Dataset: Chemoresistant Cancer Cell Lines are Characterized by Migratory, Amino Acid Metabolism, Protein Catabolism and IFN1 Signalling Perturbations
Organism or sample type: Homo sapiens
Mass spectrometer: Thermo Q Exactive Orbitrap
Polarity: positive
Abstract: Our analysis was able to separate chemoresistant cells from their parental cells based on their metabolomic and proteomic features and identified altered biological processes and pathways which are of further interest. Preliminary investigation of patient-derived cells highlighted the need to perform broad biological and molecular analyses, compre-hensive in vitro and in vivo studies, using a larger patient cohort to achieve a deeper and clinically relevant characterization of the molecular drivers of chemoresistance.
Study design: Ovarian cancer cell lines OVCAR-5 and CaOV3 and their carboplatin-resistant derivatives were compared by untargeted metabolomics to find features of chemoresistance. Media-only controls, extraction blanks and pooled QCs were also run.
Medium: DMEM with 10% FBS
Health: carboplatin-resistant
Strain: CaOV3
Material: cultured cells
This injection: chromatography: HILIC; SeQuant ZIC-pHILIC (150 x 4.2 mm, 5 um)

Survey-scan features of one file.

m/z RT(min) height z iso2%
136.0616 7.10 2.9e6 - -
222.0796 7.10 2.7e6 - -
313.1183 7.10 2.7e6 - -
652.1533 7.10 2.7e6 - -
393.2613 7.10 2.6e6 - -
186.1128 7.10 2.5e6 - -
372.2494 7.10 2.4e6 - -
188.1282 7.10 2.4e6 - -
202.1075 7.10 2.3e6 - -
160.0970 7.10 2.2e6 - -
526.3735 7.10 2.2e6 - -
118.0653 7.10 2.1e6 - -
85.0270 7.10 1.8e6 - -
144.1020 7.10 1.6e6 - -
166.0865 7.10 1.2e6 - -
92.0579 7.10 1.2e6 - -
203.1391 7.10 1.1e6 - -
261.0904 7.10 9.7e5 - -
168.0898 7.11 4.2e6 - -
138.0551 7.11 2.6e6 - -
172.0970 7.11 2.3e6 - -
139.0979 7.11 2.2e6 - -
247.1077 7.11 2.1e6 - -
226.0039 7.11 2.0e6 - -
170.1176 7.11 1.5e6 - -
119.0606 7.11 1.4e6 - -
272.1860 7.11 1.4e6 - -
178.0534 7.11 1.4e6 - -
356.2792 7.11 8.6e5 - -
161.0922 7.13 2.7e6 - -
97.0399 7.13 2.5e6 - -
199.9881 7.13 1.4e6 - -
164.0822 7.13 1.2e6 - -
114.0552 7.13 1.1e6 - -
174.0761 7.14 5.2e6 - -
123.0696 7.14 3.4e6 - -
128.0707 7.14 3.2e6 - -
579.9688 7.14 1.8e6 - -
726.1452 7.14 1.6e6 - -
709.1187 7.14 1.5e6 - -
202.1802 7.14 1.3e6 - -
516.1151 7.14 1.0e6 - -
85.0286 7.16 2.7e6 - -
377.0450 7.16 2.3e6 - -
187.0967 7.16 1.4e6 - -
194.1178 7.16 9.4e5 - -
290.1024 7.17 4.5e6 - -
373.2332 7.17 3.5e6 - -
810.1824 7.17 3.4e6 1 -
273.0908 7.17 1.7e6 - -
205.0643 7.17 1.7e6 - -
88.7649 7.17 1.2e6 - -
246.2052 7.17 1.1e6 - -
786.5990 7.17 1.1e6 - -
355.1226 7.19 1.1e6 - -
731.1000 7.19 1.0e6 - -
581.9673 7.20 2.0e6 - -
595.6399 7.20 1.0e6 - -
761.5863 7.20 9.7e5 - -
206.0483 7.22 2.8e6 - -
116.0708 7.22 1.7e6 - -
470.1056 7.22 1.5e6 - -
154.0864 7.22 1.0e6 - -
197.1035 7.23 2.6e6 - -
246.1356 7.23 1.5e6 - -
104.0707 7.23 1.4e6 - -
127.0500 7.23 1.4e6 - -
237.0869 7.23 8.7e5 - -
176.0378 7.25 5.5e6 - -
229.1183 7.25 3.7e6 - -
130.0864 7.25 2.9e6 - -
146.0813 7.25 2.2e6 - -
180.0448 7.25 1.9e6 - -
250.0934 7.25 1.9e6 - -
276.1961 7.25 1.4e6 - -
285.0904 7.25 1.4e6 - -
323.1061 7.25 1.2e6 - -
149.0233 7.25 8.7e5 - -
254.1024 7.28 9.3e5 - -
297.0904 7.31 1.9e6 - -
227.6771 7.31 1.2e6 - -
136.0758 7.31 1.1e6 - -
732.5518 7.31 9.3e5 - -
1099.0000 7.32 1.3e6 1 -
622.9900 7.32 1.2e6 - -
1096.9973 7.32 1.1e6 - -
206.9959 7.34 2.9e6 - -
460.1252 7.34 2.2e6 - -
114.0303 7.34 1.5e6 - -
206.0927 7.34 1.4e6 - -
162.9846 7.34 9.7e5 - -
130.0499 7.34 9.7e5 - -
518.0433 7.35 4.8e6 - -
212.0876 7.35 1.3e6 - -
160.0362 7.35 1.3e6 - -
974.1528 7.35 1.0e6 - -
190.0710 7.35 9.3e5 - -
519.0387 7.37 3.1e6 - -
520.0405 7.37 2.6e6 1 46
383.2176 7.37 1.4e6 - -
933.2238 7.37 1.2e6 - -
911.2431 7.38 4.6e6 1 25
1097.9964 7.38 1.1e6 - -
456.2308 7.40 1.6e6 - -
456.0030 7.40 1.1e6 - -
972.1547 7.40 1.0e6 - -
1100.9984 7.40 8.8e5 - -
619.9873 7.41 2.1e6 - -
95.0605 7.41 1.1e6 - -
479.1110 7.41 9.8e5 - -
214.0908 7.43 4.1e6 - -
621.9862 7.43 2.2e6 - -
667.2128 7.43 1.3e6 - -
269.1383 7.43 1.1e6 - -
132.9648 7.44 1.1e6 - -
478.1076 7.46 4.5e6 - -
232.1925 7.46 3.5e6 - -
140.0820 7.46 2.4e6 - -
233.1128 7.49 2.2e6 - -
147.0765 7.49 1.6e6 - -
233.0921 7.49 1.4e6 - -
215.0937 7.49 8.7e5 - -
599.4016 7.50 3.0e6 1 -
154.0500 7.50 2.8e6 - -
158.0813 7.50 1.9e6 - -
302.1235 7.50 1.2e6 - -
192.1386 7.50 1.1e6 - -
593.6417 7.52 2.6e6 - -
145.0023 7.52 1.3e6 - -
682.5738 7.52 9.9e5 - -
300.2039 7.52 9.3e5 - -
500.7132 7.53 2.9e6 - -
591.6432 7.53 2.4e6 - -
244.1545 7.53 1.1e6 - -
412.7826 7.53 9.6e5 - -
684.5709 7.53 8.8e5 - -
232.1978 7.55 3.7e6 - -
504.7095 7.56 5.5e6 1 -
144.9938 7.56 1.6e6 - -
414.7809 7.56 1.5e6 - -
224.1281 7.56 1.2e6 - -
235.9255 7.56 1.1e6 - -
224.0583 7.56 1.1e6 - -
227.1875 7.56 9.6e5 - -
120.1021 7.56 9.5e5 - -
144.9642 7.56 8.7e5 - -
146.0272 7.58 4.4e6 - -
285.8169 7.58 1.4e6 - -
106.0864 7.58 1.2e6 - -
209.1031 7.58 1.0e6 - -
272.0780 7.59 1.6e6 - -
311.0736 7.61 2.4e6 - -
506.7079 7.61 2.4e6 - -
232.0665 7.62 1.8e6 - -
139.0502 7.64 2.2e6 - -
290.0952 7.64 1.4e6 - -
374.7498 7.64 8.6e5 - -
595.6403 7.65 1.7e6 - -
134.0813 7.65 1.3e6 - -
130.1591 7.65 1.2e6 - -
144.9600 7.69 1.1e6 - -
275.0573 7.70 1.7e6 - -
229.1551 7.70 1.2e6 - -
138.0547 7.70 1.0e6 - -
273.0581 7.72 3.5e6 - -
170.1130 7.72 3.4e6 - -
365.9586 7.72 2.2e6 - -
490.8688 7.72 1.5e6 - -
322.8670 7.72 1.2e6 - -
283.1036 7.73 4.9e6 - -
195.0819 7.73 3.9e6 - -
300.0401 7.73 2.9e6 - -
232.2056 7.73 2.3e6 - -
324.8257 7.73 1.2e6 - -
454.8909 7.75 1.8e6 - -
156.0767 7.75 1.4e6 - -
351.2504 7.75 1.0e6 - -
232.1980 7.76 4.0e6 - -
171.2096 7.76 1.8e6 - -
168.9641 7.76 1.7e6 - -
377.1456 7.78 4.5e6 - -
124.0758 7.78 4.1e6 - -
450.8952 7.78 3.8e6 - -
286.1038 7.78 2.5e6 - -
488.8697 7.78 2.5e6 - -
219.0801 7.78 1.6e6 - -
397.2526 7.78 1.5e6 - -
452.8931 7.79 4.9e6 - -
275.0274 7.79 4.0e6 - -
145.0271 7.79 1.0e6 - -
170.0208 7.81 4.9e6 - -
139.0867 7.81 2.6e6 - -
230.3723 7.81 1.8e6 - -
154.0612 7.81 1.2e6 - -
396.2491 7.82 5.1e6 - -
637.3851 7.82 1.6e6 - -
701.4915 7.84 1.8e6 - -
398.1793 7.84 1.7e6 - -
396.1811 7.85 2.0e6 - -
102.0914 7.87 2.1e6 - -
